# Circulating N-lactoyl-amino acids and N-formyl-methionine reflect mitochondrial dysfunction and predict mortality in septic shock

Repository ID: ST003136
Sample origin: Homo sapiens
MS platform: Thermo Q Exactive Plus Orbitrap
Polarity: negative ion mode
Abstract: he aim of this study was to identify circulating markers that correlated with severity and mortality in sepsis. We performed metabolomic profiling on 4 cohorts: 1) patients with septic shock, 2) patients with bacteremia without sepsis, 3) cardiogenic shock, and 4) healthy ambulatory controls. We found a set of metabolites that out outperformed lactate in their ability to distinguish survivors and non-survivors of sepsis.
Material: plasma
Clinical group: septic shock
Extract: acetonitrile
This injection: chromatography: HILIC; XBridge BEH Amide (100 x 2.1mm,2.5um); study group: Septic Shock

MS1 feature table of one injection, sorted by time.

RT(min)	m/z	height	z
1.45	309.970	1.3e6	-
1.45	225.060	1.1e6	2
1.45	293.212	8.7e5	-
1.45	205.867	6.6e5	-
1.45	203.869	5.9e5	-
1.45	269.212	5.8e5	1
1.45	467.059	5.5e5	-
1.45	591.463	5.3e5	-
1.45	273.081	4.7e5	-
1.45	87.045	4.2e5	-
1.45	248.111	3.5e5	-
1.45	575.468	3.3e5	-
1.45	96.960	3.0e5	-
1.45	595.494	3.0e5	-
1.45	573.453	2.9e5	-
1.45	159.065	1.9e5	-
1.45	230.997	1.7e5	-
1.45	219.067	1.6e5	-
1.45	215.002	1.6e5	-
1.45	216.830	1.4e5	-
1.45	208.062	1.2e5	-
1.45	99.020	1.1e5	-
1.45	205.018	1.0e5	-
1.47	246.992	1.1e6	-
1.47	258.044	1.1e6	-
1.47	73.030	1.0e6	-
1.47	453.217	8.7e5	-
1.47	243.992	8.5e5	-
1.47	433.040	8.0e5	-
1.47	107.038	7.8e5	-
1.47	270.925	7.7e5	-
1.47	274.039	7.2e5	-
1.47	481.075	5.9e5	-
1.47	185.082	5.5e5	-
1.47	178.992	5.3e5	-
1.47	202.018	5.2e5	-
1.47	382.006	4.7e5	-
1.47	185.155	4.7e5	-
1.47	267.197	4.7e5	-
1.47	207.066	4.1e5	-
1.47	214.833	4.0e5	-
1.47	225.070	3.8e5	-
1.47	212.835	3.1e5	-
1.47	892.607	3.0e5	-
1.47	242.013	2.9e5	-
1.47	94.030	2.9e5	-
1.47	850.597	2.7e5	-
1.47	249.995	2.4e5	-
1.47	311.096	2.3e5	-
1.47	239.997	2.1e5	-
1.47	261.007	1.8e5	-
1.47	234.976	1.8e5	-
1.47	118.981	1.7e5	-
1.47	147.020	1.6e5	-
1.47	136.017	1.0e5	-
1.47	80.965	8.9e4	-
1.49	866.591	1.1e6	1
1.49	130.931	1.1e6	-
1.49	315.102	9.2e5	-
1.49	852.614	4.6e5	-
1.49	249.094	4.5e5	-
1.49	132.929	4.4e5	-
1.49	142.051	4.0e5	-
1.49	824.579	3.4e5	1
1.49	127.897	3.4e5	-
1.49	467.196	3.4e5	-
1.49	149.134	2.7e5	-
1.49	225.103	2.6e5	-
1.49	369.115	2.3e5	-
1.49	223.799	2.0e5	-
1.49	309.171	1.9e5	-
1.49	410.049	1.5e5	-
1.49	186.023	1.1e5	-
1.51	868.607	1.2e6	1
1.51	200.039	1.2e6	1
1.51	271.228	1.1e6	1
1.51	183.139	9.0e5	-
1.51	229.895	5.0e5	-
1.51	823.561	4.8e5	-
1.51	236.105	4.7e5	-
1.51	838.560	3.9e5	1
1.51	182.991	3.7e5	-
1.51	245.093	2.9e5	-
1.51	257.045	2.6e5	-
1.51	93.035	2.5e5	-
1.51	222.090	2.4e5	-
1.51	223.107	2.3e5	-
1.51	121.066	2.1e5	-
1.51	826.597	1.8e5	-
1.51	93.401	1.8e5	-
1.51	331.192	1.5e5	-
1.51	220.147	1.5e5	-
1.51	248.098	1.4e5	-
1.51	847.560	1.4e5	-
1.51	404.208	9.8e4	-
1.51	772.529	8.6e4	-
1.53	239.165	1.1e6	1
1.53	469.211	1.1e6	1
1.53	152.986	5.4e5	-
1.53	180.067	4.5e5	-
1.53	748.528	3.7e5	1
1.53	746.514	3.7e5	-
1.53	191.108	3.3e5	-
1.53	774.544	2.5e5	-
1.53	750.544	1.9e5	-
1.53	987.575	1.3e5	-
1.53	776.557	1.3e5	-
1.53	225.113	1.2e5	-
1.53	849.576	9.0e4	-
1.55	177.982	1.1e6	-
1.55	844.607	1.0e6	1
1.55	762.508	8.9e5	1
1.55	225.982	6.7e5	-
1.55	766.539	6.4e5	1
1.55	191.002	6.3e5	-
1.55	164.035	4.7e5	-
1.55	349.123	4.3e5	-
1.55	738.508	4.2e5	-
1.55	324.128	3.5e5	-
1.55	215.997	3.3e5	-
1.55	164.072	2.9e5	-
1.55	171.012	2.8e5	-
1.55	149.048	2.8e5	-
1.55	284.223	2.6e5	-
1.55	814.561	2.5e5	-
1.55	181.124	2.2e5	-
1.55	90.734	1.8e5	-
1.55	165.019	1.7e5	-
1.55	147.118	1.5e5	-
1.55	146.926	1.3e5	-
1.55	139.007	1.2e5	-
1.57	218.997	9.5e5	-
1.57	246.075	9.5e5	2
1.57	799.561	7.3e5	1
1.57	149.097	5.4e5	-
1.57	218.013	5.2e5	-
1.57	279.614	5.0e5	-
1.57	195.034	4.4e5	-
1.57	429.301	4.0e5	-
1.57	451.201	4.0e5	-
1.57	801.576	4.0e5	-
1.57	278.086	3.7e5	1
1.57	180.103	3.1e5	-
1.57	742.541	1.9e5	-
1.57	385.169	1.9e5	-
1.57	714.508	1.6e5	-
1.57	220.977	1.4e5	-
1.57	445.190	1.2e5	-
1.57	182.028	1.2e5	-
1.57	790.563	8.3e4	-
1.57	193.051	8.2e4	-
1.59	194.046	1.2e6	-
1.59	148.973	1.1e6	-
1.59	221.082	8.7e5	-
1.59	315.254	8.4e5	-
1.59	241.181	7.1e5	-
1.59	155.108	6.5e5	-
1.59	313.239	5.4e5	-
1.59	232.059	3.9e5	-
1.59	156.067	3.8e5	-
1.59	201.982	3.0e5	-
1.59	124.991	2.2e5	-
1.59	183.066	1.9e5	-
1.59	217.989	1.7e5	-
1.59	168.030	1.6e5	-
1.59	248.990	1.6e5	-
1.59	280.101	1.5e5	-
1.59	440.059	1.5e5	-
1.59	108.022	1.2e5	-
1.59	181.051	9.6e4	-
1.59	158.939	8.1e4	-
1.59	209.046	7.8e4	-
1.61	360.103	1.3e6	1
1.61	183.103	1.2e6	-
1.61	151.024	1.2e6	2
1.61	423.170	9.5e5	-
1.61	101.025	9.2e5	-
1.61	98.025	9.1e5	-
1.61	885.550	8.4e5	1
1.61	453.177	8.3e5	1
1.61	199.098	8.0e5	-
1.61	311.223	6.5e5	-
1.61	203.997	6.2e5	-
1.61	201.150	5.4e5	-
1.61	265.089	5.0e5	1
1.61	509.289	5.0e5	-
1.61	253.145	5.0e5	-
1.61	354.138	4.8e5	-
1.61	243.197	4.6e5	-
1.61	195.066	3.8e5	-
1.61	163.076	3.7e5	-
1.61	121.102	3.7e5	-
1.61	453.080	3.5e5	-
1.61	155.071	3.5e5	-
1.61	173.118	3.4e5	-
1.61	293.034	3.2e5	-
1.61	82.954	3.0e5	-
1.61	294.081	2.8e5	-
1.61	420.086	2.7e5	-
1.61	327.218	2.7e5	-
